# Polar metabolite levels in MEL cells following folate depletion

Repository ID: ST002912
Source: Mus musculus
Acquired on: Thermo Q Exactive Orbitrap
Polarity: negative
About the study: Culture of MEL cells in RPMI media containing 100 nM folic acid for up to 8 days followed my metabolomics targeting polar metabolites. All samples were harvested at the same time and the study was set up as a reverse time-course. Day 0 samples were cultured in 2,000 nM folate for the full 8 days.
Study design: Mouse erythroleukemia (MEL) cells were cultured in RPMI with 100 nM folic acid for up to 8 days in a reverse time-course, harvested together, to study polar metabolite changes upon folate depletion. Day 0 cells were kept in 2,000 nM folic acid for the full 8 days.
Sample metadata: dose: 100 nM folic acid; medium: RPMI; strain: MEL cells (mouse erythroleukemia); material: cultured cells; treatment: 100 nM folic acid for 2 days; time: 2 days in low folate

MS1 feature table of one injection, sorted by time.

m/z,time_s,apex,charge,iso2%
361.009,524,2.2e5,-,-
209.935,524,1.9e5,-,-
232.925,524,1.1e5,-,-
170.834,526,5.3e5,-,-
116.036,526,4.1e5,-,-
318.011,526,3.1e5,-,-
182.989,526,2.8e5,-,-
239.017,526,2.8e5,-,-
172.831,526,2.7e5,-,-
142.051,526,2.1e5,-,-
205.053,526,1.8e5,-,-
134.046,526,1.8e5,-,-
164.840,526,1.8e5,-,-
248.055,526,1.4e5,-,-
88.004,528,6.1e5,-,-
83.014,528,5.9e5,-,-
223.998,528,5.4e5,-,-
84.009,528,4.9e5,-,-
347.077,528,4.1e5,-,-
242.008,528,3.8e5,-,-
196.987,528,3.7e5,-,-
127.999,528,3.7e5,-,-
207.015,528,3.4e5,-,-
152.873,528,3.0e5,-,-
124.988,528,2.9e5,-,-
172.026,528,2.6e5,-,-
188.021,528,2.4e5,-,-
241.030,528,2.2e5,-,-
208.003,528,2.2e5,-,-
122.025,528,1.8e5,-,-
159.067,528,1.7e5,-,-
152.989,528,1.4e5,-,-
227.012,531,4.7e5,-,-
350.032,531,4.2e5,-,-
75.009,531,4.1e5,-,-
366.111,531,3.7e5,-,-
129.056,531,3.5e5,-,-
212.003,531,3.4e5,-,-
129.039,531,2.9e5,-,-
168.013,531,2.9e5,-,-
73.030,531,2.6e5,-,-
168.025,531,2.0e5,-,-
152.996,531,2.0e5,-,-
108.938,531,1.9e5,-,-
154.870,531,1.6e5,-,-
82.954,531,1.5e5,-,-
371.085,531,1.4e5,-,-
201.053,531,1.3e5,-,-
160.842,533,4.9e5,-,-
162.840,533,4.7e5,-,-
323.080,533,3.7e5,-,-
352.029,533,3.1e5,-,-
158.083,533,1.8e5,-,-
130.999,533,1.5e5,-,-
158.994,533,1.5e5,-,-
145.051,533,1.4e5,-,-
74.962,533,1.4e5,-,-
74.025,533,1.3e5,-,-
137.036,533,9.2e4,-,-
549.176,535,5.1e5,-,-
199.806,535,5.0e5,-,-
110.025,535,2.2e5,-,-
551.173,535,1.6e5,-,-
466.135,535,1.4e5,-,-
355.053,535,1.3e5,-,-
219.071,535,1.1e5,-,-
607.137,535,9.8e4,-,-
138.861,535,9.4e4,-,-
328.080,535,9.0e4,-,-
511.604,535,3.2e4,-,-
766.115,537,5.0e5,1,-
428.111,537,4.3e5,-,-
226.049,537,4.1e5,-,-
331.556,537,3.1e5,-,-
468.106,537,2.0e5,-,-
327.058,537,1.8e5,-,-
125.001,537,1.7e5,-,-
331.073,537,1.7e5,-,-
386.124,537,1.2e5,-,-
381.544,537,1.1e5,-,-
230.963,537,1.0e5,-,-
224.057,537,6.1e4,-,-
192.989,540,6.0e5,-,-
254.698,540,5.9e5,3,-
328.118,540,5.8e5,-,-
436.161,540,5.2e5,1,-
387.156,540,4.1e5,-,-
430.114,540,3.6e5,-,-
448.124,540,3.1e5,-,-
391.066,540,2.7e5,-,-
357.069,540,2.3e5,-,-
228.966,540,2.1e5,-,-
230.020,540,1.7e5,-,-
283.265,540,1.7e5,-,-
411.167,540,1.5e5,-,-
447.140,540,1.5e5,-,-
302.102,540,1.4e5,-,-
181.028,540,1.4e5,-,-
241.073,540,1.3e5,-,-
135.945,540,1.2e5,-,-
131.048,540,1.1e5,-,-
116.973,540,1.1e5,-,-
345.145,540,9.3e4,-,-
513.200,540,9.2e4,-,-
511.103,540,9.1e4,1,-
351.075,540,7.8e4,-,-
158.046,540,5.9e4,-,-
254.016,542,4.9e5,-,-
188.010,542,3.2e5,-,-
114.056,542,2.9e5,-,-
378.087,542,2.8e5,-,-
170.044,542,2.4e5,-,-
130.046,542,1.9e5,-,-
211.084,542,1.9e5,-,-
426.071,542,1.8e5,-,-
256.237,542,1.7e5,-,-
383.101,542,1.6e5,-,-
219.005,542,1.3e5,-,-
395.101,542,1.3e5,-,-
346.129,542,1.3e5,-,-
236.005,542,1.1e5,-,-
143.072,542,1.0e5,-,-
157.087,542,9.1e4,-,-
204.020,542,8.7e4,-,-
168.082,542,5.3e4,-,-
396.097,544,4.7e5,-,-
166.055,544,4.3e5,-,-
243.028,544,4.2e5,-,-
92.048,544,3.9e5,-,-
365.054,544,3.1e5,-,-
166.044,544,2.4e5,-,-
352.095,544,1.8e5,-,-
268.105,544,1.8e5,-,-
346.562,544,1.6e5,-,-
375.119,544,1.5e5,-,-
403.030,544,1.4e5,-,-
173.046,544,1.2e5,-,-
215.115,544,1.2e5,-,-
262.058,544,1.1e5,-,-
196.055,544,1.1e5,-,-
227.012,544,1.0e5,-,-
292.032,544,9.3e4,-,-
377.090,544,9.2e4,-,-
304.068,544,8.9e4,-,-
137.025,544,7.1e4,-,-
336.329,544,6.2e4,-,-
694.134,546,4.0e5,-,-
394.081,546,3.7e5,-,-
359.121,546,2.6e5,-,-
248.024,546,2.5e5,-,-
380.049,546,1.7e5,-,-
143.108,546,1.7e5,-,-
152.981,546,1.6e5,-,-
398.059,546,1.5e5,-,-
171.067,546,1.4e5,-,-
171.140,546,1.3e5,-,-
559.136,546,1.1e5,-,-
282.066,546,1.0e5,-,-
402.062,546,1.0e5,-,-
265.149,546,9.6e4,-,-
364.057,546,9.1e4,-,-
86.033,546,7.3e4,-,-
326.189,546,6.1e4,-,-
321.047,549,3.6e5,-,-
172.959,549,3.3e5,-,-
141.017,549,3.2e5,-,-
157.124,549,2.4e5,-,-
353.074,549,2.1e5,-,-
135.971,549,2.0e5,-,-
390.038,549,2.0e5,-,-
144.976,549,1.9e5,-,-
95.014,549,1.6e5,-,-
199.171,549,1.5e5,-,-
205.053,549,1.4e5,-,-
88.988,549,1.4e5,-,-
231.099,549,1.4e5,-,-
80.965,549,1.3e5,-,-
241.218,549,1.2e5,-,-
125.025,549,1.2e5,-,-
171.103,549,1.1e5,-,-
475.058,549,1.1e5,-,-
208.047,549,1.0e5,-,-
144.067,549,9.6e4,-,-
361.009,549,8.8e4,-,-
390.983,549,8.5e4,-,-
407.064,549,8.0e4,-,-
372.972,549,7.2e4,-,-
274.982,549,6.1e4,-,-
410.093,549,6.1e4,-,-
269.249,549,5.3e4,-,-
503.127,549,4.7e4,-,-
90.972,551,5.2e5,-,-
347.027,551,5.0e5,-,-
95.980,551,4.9e5,-,-
409.045,551,4.0e5,-,-
408.061,551,3.1e5,-,-
396.085,551,3.1e5,-,-
318.078,551,3.0e5,-,-
149.046,551,2.7e5,-,-
125.900,551,2.3e5,-,-
